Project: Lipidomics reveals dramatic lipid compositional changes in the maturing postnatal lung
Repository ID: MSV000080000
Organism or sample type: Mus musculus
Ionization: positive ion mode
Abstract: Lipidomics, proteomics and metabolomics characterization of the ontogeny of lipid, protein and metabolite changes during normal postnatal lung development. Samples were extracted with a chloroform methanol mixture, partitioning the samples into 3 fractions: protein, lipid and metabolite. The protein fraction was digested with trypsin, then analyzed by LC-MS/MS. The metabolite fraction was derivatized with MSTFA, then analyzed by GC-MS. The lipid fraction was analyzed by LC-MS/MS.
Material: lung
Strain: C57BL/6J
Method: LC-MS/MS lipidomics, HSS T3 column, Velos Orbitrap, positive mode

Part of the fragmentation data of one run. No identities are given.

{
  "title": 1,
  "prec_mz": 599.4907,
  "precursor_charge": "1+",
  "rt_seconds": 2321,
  "peakList": [[263.1408,4],[267.1864,4],[268.1500,4],[313.2402,54],[314.2127,100],[315.2229,56],[319.2788,7],[343.2781,3]]
}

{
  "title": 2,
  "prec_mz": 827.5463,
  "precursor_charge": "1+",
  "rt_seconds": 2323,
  "peakList": [[184.0019,40],[185.0762,9],[327.1964,55],[328.2042,38],[341.3358,13],[342.3250,11],[402.1936,3],[610.6193,4],[642.6989,7],[668.5720,17],[685.7213,8],[686.5621,100],[740.4307,8],[741.4518,4],[766.9142,3],[767.5475,9],[791.5878,6],[809.6017,18]]
}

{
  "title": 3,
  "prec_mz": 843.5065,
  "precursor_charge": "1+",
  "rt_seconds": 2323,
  "peakList": [[93.0695,3],[95.0850,4],[120.9653,59],[121.1003,3],[176.9912,3],[184.0719,68],[185.0750,4],[195.0013,14],[337.2713,5],[339.2868,100],[351.2139,6],[361.2691,11],[385.2710,71],[387.2867,4],[407.2527,93],[409.2682,4],[441.2356,5],[457.2304,4],[459.2451,50],[487.2073,14],[505.2285,83],[507.2436,8]]
}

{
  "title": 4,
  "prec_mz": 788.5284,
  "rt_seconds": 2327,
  "peakList": [[183.9721,100],[198.8619,10],[603.6368,37],[647.4960,27],[728.5718,3],[729.6101,4],[745.7194,4],[770.4937,18],[771.5433,4]]
}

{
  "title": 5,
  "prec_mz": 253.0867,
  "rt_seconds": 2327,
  "peakList": [[138.0979,32],[154.0828,5],[156.1849,3],[178.1286,19],[193.0386,9],[194.0879,9],[195.0280,17],[196.1486,73],[210.1997,4],[210.9930,22],[217.1599,7],[225.1570,3],[235.1540,100],[236.1648,42]]
}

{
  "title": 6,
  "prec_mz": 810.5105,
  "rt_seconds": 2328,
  "peakList": [[184.0073,22],[364.2796,4],[447.2872,7],[623.5276,10],[624.5203,16],[625.5252,100],[669.5402,33],[751.6011,5],[792.4768,10]]
}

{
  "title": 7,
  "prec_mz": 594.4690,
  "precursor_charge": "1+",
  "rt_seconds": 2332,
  "peakList": [[163.0289,6],[183.9808,63],[397.4119,11],[487.1223,3],[534.4657,4],[549.2995,4],[576.4435,100],[577.5309,11]]
}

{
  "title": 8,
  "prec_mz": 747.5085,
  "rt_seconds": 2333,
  "peakList": [[184.0203,96],[185.0222,15],[267.3064,8],[313.2162,33],[337.2719,19],[364.2554,78],[365.2533,83],[383.2379,39],[384.2665,51],[421.2075,9],[449.3528,9],[496.4017,9],[497.3139,8],[564.6473,8],[575.5269,19],[606.4316,77],[623.6056,8],[649.5621,32],[688.4731,8],[704.4729,12],[729.5743,100],[730.5861,20]]
}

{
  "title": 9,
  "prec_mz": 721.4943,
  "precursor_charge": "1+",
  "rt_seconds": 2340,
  "peakList": [[184.0717,100],[185.0753,14]]
}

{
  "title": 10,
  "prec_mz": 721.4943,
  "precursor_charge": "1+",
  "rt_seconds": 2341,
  "peakList": [[184.0009,100],[184.9587,19],[311.2162,5],[359.0815,4],[459.3989,4],[481.2163,7],[497.4521,6],[536.4286,4],[547.6049,4],[580.5012,9],[595.6314,5],[597.5029,8],[616.4808,4],[623.5817,16],[645.6234,4],[661.4291,5],[662.5577,17],[663.4977,9],[685.5015,8],[697.1078,4],[703.4448,30],[704.4351,11]]
}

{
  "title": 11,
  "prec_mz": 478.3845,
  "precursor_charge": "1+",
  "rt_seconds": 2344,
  "peakList": [[100.1114,14],[123.8610,6],[124.9990,100],[136.0094,7],[149.0228,19],[163.0147,14],[170.0634,7],[184.0716,81],[195.9916,8],[232.9549,6],[274.0334,7],[311.0258,7],[323.9288,8],[389.8329,8],[390.2153,14],[419.2509,29]]
}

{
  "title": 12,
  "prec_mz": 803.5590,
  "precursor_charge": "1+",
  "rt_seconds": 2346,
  "peakList": [[184.0384,26],[231.0764,8],[293.2886,7],[311.2128,13],[339.2286,100],[385.3310,75],[465.2276,21],[475.3864,11],[573.6335,7],[619.5739,14],[621.2870,7],[631.3950,30],[632.6122,7],[649.4674,14],[711.4880,7],[717.4719,7],[729.5477,22],[744.3315,7],[745.5236,19],[784.8678,9],[785.5203,97],[786.5947,9]]
}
